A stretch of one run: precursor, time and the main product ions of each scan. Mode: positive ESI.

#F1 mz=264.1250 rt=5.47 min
#M/Z | Intensity
91.052 | 12.6
91.058 | 20.5
92.030 | 9.9
107.089 | 5.6
110.975 | 6.9
111.045 | 5.6
116.049 | 5.6
119.087 | 9.9
121.028 | 20.8
121.105 | 10.0
122.041 | 8.5
122.101 | 16.8
123.079 | 6.4
123.089 | 10.7
129.069 | 8.0
131.089 | 5.6
132.095 | 12.3
133.022 | 6.9
133.098 | 6.4
134.102 | 11.2
136.079 | 6.1
142.092 | 6.1
144.078 | 9.3
148.088 | 7.2
149.023 | 100.0
149.067 | 6.9
149.097 | 8.5
157.102 | 8.0
159.053 | 9.3
159.121 | 8.3
163.979 | 5.6
167.055 | 8.3
183.089 | 6.1
207.163 | 6.4
246.099 | 6.9
249.124 | 15.2

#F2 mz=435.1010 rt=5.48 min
#M/Z | Intensity
149.022 | 12.0
171.063 | 2.4
207.063 | 8.8
207.077 | 2.4
208.069 | 2.4
229.044 | 3.0
229.068 | 100.0
230.074 | 6.5
252.203 | 2.8
265.109 | 11.6
266.101 | 2.2
266.116 | 5.1
269.102 | 6.2
287.111 | 56.1
288.116 | 4.9

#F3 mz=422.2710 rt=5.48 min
#M/Z | Intensity
97.068 | 14.0
100.108 | 16.3
112.114 | 11.7
113.106 | 13.1
114.052 | 10.8
114.059 | 11.7
114.094 | 100.0
141.093 | 12.0
144.097 | 14.0
148.122 | 26.0
149.021 | 29.4
182.154 | 13.4
189.054 | 12.2
195.153 | 12.8
196.137 | 11.1
196.172 | 16.1
207.061 | 25.7
209.081 | 12.0
210.150 | 23.6
213.196 | 26.0
291.049 | 21.9
306.242 | 12.5
309.227 | 15.2
317.212 | 14.3
322.238 | 12.5
323.235 | 17.2
326.269 | 11.1
331.184 | 20.1
340.173 | 31.2
348.221 | 18.9
365.199 | 12.5
387.184 | 14.3
405.166 | 18.1
405.220 | 28.6
409.296 | 15.2
422.273 | 19.8

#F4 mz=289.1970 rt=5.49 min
#M/Z | Intensity
55.055 | 2.6
80.050 | 9.8
80.056 | 3.3
83.087 | 3.9
95.062 | 2.6
106.064 | 2.8
107.062 | 60.6
119.092 | 2.6
121.038 | 2.8
125.071 | 18.8
126.076 | 2.7
144.089 | 3.0
148.115 | 2.6
149.022 | 3.4
150.127 | 6.0
162.128 | 35.4
162.142 | 6.7
172.113 | 13.1
177.142 | 9.9
180.136 | 4.3
188.142 | 3.6
189.139 | 100.0
190.119 | 3.8
190.143 | 14.3
200.115 | 2.6
204.022 | 3.0
207.147 | 53.4
208.147 | 7.0
208.171 | 3.7
212.147 | 3.9
218.076 | 7.6
259.218 | 5.9
260.224 | 3.9
267.133 | 5.0
271.214 | 6.5
272.213 | 4.5

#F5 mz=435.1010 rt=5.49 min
#M/Z | Intensity
149.023 | 12.4
171.066 | 2.1
207.066 | 10.8
229.069 | 100.0
230.076 | 4.2
252.201 | 2.4
265.106 | 9.2
266.113 | 9.6
269.100 | 6.9
287.110 | 58.2
288.113 | 4.3

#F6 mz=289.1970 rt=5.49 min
#M/Z | Intensity
68.049 | 2.8
80.051 | 13.2
82.066 | 6.3
94.062 | 5.3
107.062 | 43.3
108.064 | 4.1
108.080 | 3.2
120.083 | 2.8
121.076 | 2.6
122.103 | 2.1
125.071 | 10.7
145.113 | 2.7
150.131 | 3.0
162.128 | 24.2
163.130 | 2.2
172.106 | 4.3
172.114 | 9.2
175.138 | 2.5
177.131 | 3.2
177.140 | 3.6
178.148 | 3.3
179.165 | 2.1
180.100 | 2.0
189.139 | 100.0
189.175 | 2.3
190.114 | 2.8
190.137 | 9.0
207.149 | 27.4
207.161 | 10.3
208.148 | 5.5
243.186 | 2.1
259.223 | 2.5
271.218 | 6.2

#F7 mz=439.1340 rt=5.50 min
#M/Z | Intensity
71.014 | 2.6
87.046 | 5.8
99.005 | 11.6
99.011 | 21.7
114.092 | 18.7
118.091 | 2.5
121.027 | 3.5
121.082 | 3.4
135.080 | 2.7
149.024 | 87.4
150.027 | 3.4
157.050 | 74.5
158.061 | 4.5
189.056 | 15.8
197.178 | 3.2
207.066 | 100.0
208.070 | 7.2
210.150 | 2.9
219.095 | 3.2
247.097 | 6.3
247.109 | 4.0
265.102 | 9.1
268.221 | 7.3
276.728 | 2.5
277.078 | 5.3
286.192 | 3.1
303.152 | 2.9
305.069 | 2.7
309.254 | 3.0
312.269 | 2.7
326.297 | 4.2
358.120 | 2.5
359.262 | 5.6
378.301 | 2.7
394.190 | 3.3
413.363 | 4.9

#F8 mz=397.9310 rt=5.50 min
#M/Z | Intensity
100.111 | 31.9
114.094 | 100.0
128.111 | 10.9
133.097 | 9.8
140.068 | 11.7
144.106 | 24.3
148.130 | 16.3
149.026 | 24.8
149.068 | 30.5
158.923 | 10.9
159.151 | 16.1
162.116 | 11.7
173.075 | 10.9
182.160 | 16.1
197.175 | 9.3
205.122 | 10.1
206.083 | 10.4
207.068 | 27.5
209.817 | 19.9
210.148 | 16.0
214.198 | 9.3
215.115 | 15.8
226.203 | 14.7
229.192 | 9.3
235.105 | 9.3
250.107 | 11.2
253.125 | 10.6
269.133 | 9.3
284.102 | 10.1
284.132 | 18.8
317.207 | 11.4
317.231 | 15.3
324.774 | 8.7
336.210 | 9.0
341.156 | 11.2
342.206 | 9.8

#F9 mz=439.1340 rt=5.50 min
#M/Z | Intensity
99.010 | 17.7
100.111 | 2.5
111.039 | 2.6
114.089 | 8.2
129.055 | 2.6
139.079 | 5.7
140.048 | 2.2
149.025 | 100.0
150.029 | 5.8
157.051 | 52.7
158.048 | 2.5
158.063 | 2.1
175.064 | 2.6
189.053 | 19.1
207.066 | 73.8
208.070 | 8.0
210.117 | 2.8
210.157 | 4.4
219.171 | 3.3
220.188 | 7.3
228.161 | 3.8
247.092 | 2.0
247.102 | 2.2
247.184 | 3.4
265.020 | 3.0
265.111 | 3.1
266.111 | 2.9
266.155 | 3.2
268.218 | 11.7
279.219 | 3.2
296.195 | 4.3
297.251 | 2.2
305.067 | 3.7
319.129 | 2.9
340.249 | 2.1
393.231 | 2.1

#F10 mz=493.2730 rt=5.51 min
#M/Z | Intensity
80.059 | 44.6
87.045 | 23.2
89.059 | 64.4
100.117 | 53.7
102.068 | 41.5
112.113 | 27.1
114.092 | 100.0
123.081 | 23.2
127.077 | 23.2
133.084 | 48.0
133.091 | 27.1
165.062 | 28.2
180.147 | 23.7
186.115 | 33.3
203.109 | 20.9
205.115 | 22.6
210.142 | 22.0
220.184 | 27.7
228.159 | 33.9
265.114 | 35.0
279.079 | 22.6
281.109 | 34.5
314.142 | 23.7
319.118 | 26.0
321.069 | 21.5
337.036 | 20.9
381.244 | 26.6
391.181 | 20.9
395.025 | 33.9
414.200 | 21.5
418.180 | 23.2
452.375 | 32.2
456.385 | 23.7
460.827 | 32.8
464.359 | 46.9
475.243 | 22.0

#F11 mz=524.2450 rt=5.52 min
#M/Z | Intensity
114.094 | 30.6
127.080 | 25.9
136.083 | 25.8
188.122 | 24.5
189.068 | 28.6
196.169 | 34.0
203.209 | 35.4
206.119 | 26.6
210.151 | 40.9
210.161 | 23.8
214.152 | 27.9
264.135 | 27.2
265.104 | 100.0
273.089 | 48.3
280.213 | 35.4
297.907 | 25.8
301.128 | 25.8
301.173 | 90.5
310.727 | 55.1
345.232 | 23.8
366.949 | 24.5
374.797 | 27.2
377.240 | 28.6
380.195 | 34.7
402.120 | 27.9
413.726 | 27.9
427.977 | 23.1
438.963 | 33.3
484.392 | 29.9
502.912 | 70.1

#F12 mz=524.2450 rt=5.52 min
#M/Z | Intensity
86.101 | 26.2
114.089 | 28.9
136.070 | 32.9
142.107 | 23.5
151.148 | 29.5
207.059 | 47.0
210.148 | 69.1
228.168 | 24.2
229.050 | 45.0
265.059 | 22.8
274.721 | 100.0
295.172 | 32.2
299.200 | 23.5
331.099 | 28.9
345.073 | 24.8
352.202 | 22.8
365.040 | 28.9
384.776 | 49.0
396.944 | 22.1
415.195 | 32.9
417.209 | 38.5
424.213 | 22.8
442.260 | 29.5
464.293 | 24.8
488.251 | 30.2
516.175 | 30.2
524.240 | 45.0

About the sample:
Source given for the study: cover crops
Preparation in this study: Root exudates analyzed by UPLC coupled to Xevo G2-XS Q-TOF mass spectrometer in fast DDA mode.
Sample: material: root exudate
Data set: CoverCrop RootExudates LCMS/MS DDA
